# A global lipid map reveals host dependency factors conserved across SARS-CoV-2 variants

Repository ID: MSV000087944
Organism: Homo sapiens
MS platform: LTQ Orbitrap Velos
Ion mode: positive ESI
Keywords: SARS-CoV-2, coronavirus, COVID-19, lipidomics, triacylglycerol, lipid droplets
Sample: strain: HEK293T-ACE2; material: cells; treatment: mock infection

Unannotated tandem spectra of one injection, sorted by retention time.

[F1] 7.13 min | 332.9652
91.0164 20
134.0948 9
136.0068 27
146.1533 14
167.0276 78
183.1095 8
187.1760 13
191.2092 14
227.1612 65
257.0238 68
257.9751 16
259.2206 18
272.1662 32
273.2080 66
290.3603 8
297.3221 37
301.2450 13
315.1732 100

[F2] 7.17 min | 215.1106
113.0422 100

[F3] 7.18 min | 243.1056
146.1581 25
184.1921 24
227.1950 30
243.1032 100

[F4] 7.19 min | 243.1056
110.0186 16
123.1054 25
137.0521 18
159.1066 77
179.2315 36
180.1727 24
181.1720 56
183.1513 20
185.1423 76
185.9322 69
187.1116 100
197.0495 38
199.2041 59
201.0334 15
207.1945 23
223.2733 40
225.1728 76
237.1097 22

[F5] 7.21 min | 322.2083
105.0799 47
106.0660 48
107.0925 11
121.0603 20
122.0584 32
123.1492 8
197.0877 29
198.1129 100
199.1100 90
226.2440 8
227.1431 5
304.2715 20
305.1929 89

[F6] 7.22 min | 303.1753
93.9282 7
98.0763 8
103.0321 7
156.1748 7
170.8397 7
179.7934 7
209.0960 13
224.1157 13
225.1227 8
261.3222 9
287.1430 8
288.1469 100
303.1774 27

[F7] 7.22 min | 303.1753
156.1279 6
179.1943 6
185.0996 9
193.1322 9
197.0019 5
210.9866 8
224.1679 31
225.0757 98
233.2489 4
243.1630 7
257.2910 21
267.2740 7
285.2608 35
286.0303 4
287.2153 8
288.2226 100

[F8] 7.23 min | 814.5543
255.2122 52
796.6497 16
797.5435 100

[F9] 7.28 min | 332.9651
105.0262 13
119.0415 18
122.1095 12
167.0356 14
168.0039 17
191.0147 25
197.1185 9
198.0538 11
227.2898 24
228.0063 10
240.2948 17
253.9939 21
254.9138 31
258.2979 19
273.2098 100
287.3386 19
296.1669 10
315.1972 38

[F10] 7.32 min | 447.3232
182.1583 5
281.2329 5
349.2896 4
390.1505 6
402.3236 7
412.3739 5
413.4678 6
430.0731 24
431.2121 57
439.7536 100

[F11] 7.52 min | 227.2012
131.1350 5
155.1382 5
157.1525 11
159.2079 10
165.1683 7
167.1390 8
168.1596 6
169.1167 13
171.1790 10
185.2150 11
191.1238 9
199.1842 8
209.1125 100
210.1487 14
213.0570 5
219.9603 5

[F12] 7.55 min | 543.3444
255.2582 16
274.2927 12
289.0706 29
297.3008 11
346.3111 15
376.3051 14
384.9001 19
401.3647 11
436.9192 26
444.1985 13
482.7008 22
484.2164 14
485.3601 100
498.0219 12
498.9342 14
521.4900 14
525.1989 38
526.3070 46
